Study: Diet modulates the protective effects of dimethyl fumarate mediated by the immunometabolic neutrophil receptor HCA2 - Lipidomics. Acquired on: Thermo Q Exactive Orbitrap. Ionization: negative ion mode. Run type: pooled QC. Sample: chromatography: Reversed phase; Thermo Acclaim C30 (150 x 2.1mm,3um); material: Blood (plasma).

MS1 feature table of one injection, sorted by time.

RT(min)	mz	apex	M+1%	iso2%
16.04	1661.530	4.8e4	69	-
16.04	836.655	4.6e4	70	42
16.04	1406.564	3.9e4	60	-
16.04	1338.579	3.8e4	58	-
16.04	352.854	3.7e4	-	-
16.04	728.562	3.7e4	-	-
16.04	996.673	3.4e4	-	-
16.04	744.558	3.2e4	-	-
16.04	526.817	3.1e4	-	-
16.04	1474.554	3.1e4	74	-
16.04	991.612	2.9e4	-	-
16.04	514.802	2.9e4	-	-
16.04	1263.559	2.9e4	48	-
16.06	1185.617	3.5e5	62	21
16.06	1267.619	7.1e4	66	-
16.06	1131.644	7.0e4	76	-
16.06	1471.583	6.9e4	61	-
16.06	512.801	6.4e4	-	-
16.06	1539.571	5.3e4	68	-
16.06	1202.605	5.2e4	50	-
16.06	1066.630	5.1e4	53	-
16.06	866.632	4.9e4	55	-
16.06	1515.525	4.5e4	76	67
16.06	862.670	4.0e4	57	-
16.06	998.645	3.9e4	66	-
16.06	1270.592	3.9e4	76	-
16.06	1461.554	3.1e4	-	-
16.09	971.626	7.9e4	-	-
16.09	1403.594	6.8e4	-	-
16.22	808.627	3.6e5	50	15
16.22	876.615	8.5e4	59	-
16.22	944.603	5.3e4	65	-
16.22	1012.591	4.9e4	45	-
16.22	1080.578	3.3e4	75	-
16.24	859.664	3.0e5	56	18
16.24	978.653	1.2e5	62	21
16.24	856.694	5.4e4	-	-
16.24	1046.641	4.3e4	73	-
16.24	886.704	3.6e4	49	-
16.24	1090.855	3.5e4	78	-
16.24	960.568	3.2e4	64	-
16.24	924.677	3.2e4	-	-
16.24	900.610	3.1e4	56	-
16.27	874.704	3.9e5	58	16
16.27	828.698	2.4e5	55	14
16.27	782.611	1.4e5	47	-
16.27	864.676	9.7e4	45	41
16.27	942.692	9.2e4	60	-
16.27	678.608	7.1e4	38	-
16.27	632.602	4.3e4	49	27
16.27	891.695	4.3e4	58	-
16.27	1010.678	3.4e4	50	-
16.27	850.599	3.2e4	54	-
16.29	756.596	1.8e5	55	-
16.29	824.584	4.3e4	55	-
16.35	996.828	6.4e4	19	-
16.35	918.811	5.7e4	-	-
16.35	986.799	3.8e4	-	-
16.44	922.697	6.9e4	59	-
16.44	784.628	5.7e4	34	-
16.44	723.599	4.5e4	47	-
16.47	806.610	2.0e5	51	-
16.47	732.595	5.4e4	52	-
16.47	874.601	4.4e4	53	-
16.47	1018.748	4.1e4	47	89
16.47	820.650	3.8e4	38	-
16.49	834.644	1.2e5	-	-
16.52	902.632	3.8e4	69	-
16.52	728.541	3.3e4	-	-
16.52	1163.755	2.9e4	90	-
16.54	808.522	1.3e5	60	109
16.54	791.540	1.0e5	57	-
16.54	781.511	8.7e4	-	-
16.54	774.529	8.1e4	44	-
16.54	774.561	5.9e4	60	84
16.54	706.639	5.5e4	49	-
16.54	736.649	4.1e4	55	-
16.54	769.649	3.0e4	-	-
16.57	826.598	1.4e5	50	-
16.57	872.686	1.4e5	50	-
16.57	894.586	8.4e4	49	-
16.57	885.711	7.7e4	64	20
16.57	962.574	5.9e4	67	-
16.57	940.799	5.7e4	60	22
16.57	1030.562	5.4e4	50	-
16.57	1098.548	4.8e4	45	-
16.57	940.674	3.9e4	57	-
16.57	1166.537	3.3e4	52	-
16.57	820.896	3.0e4	-	-
16.59	826.681	1.2e5	62	-
16.59	847.694	6.0e4	59	-
16.59	729.546	3.6e4	42	-
16.62	900.672	3.8e4	-	-
16.62	727.568	3.0e4	-	-
16.67	688.604	2.7e5	46	35
16.67	715.623	1.4e5	49	-
16.67	896.679	1.1e5	55	-
16.67	924.678	3.1e4	-	-
16.67	816.530	2.9e4	-	-
16.69	782.610	7.0e4	51	-
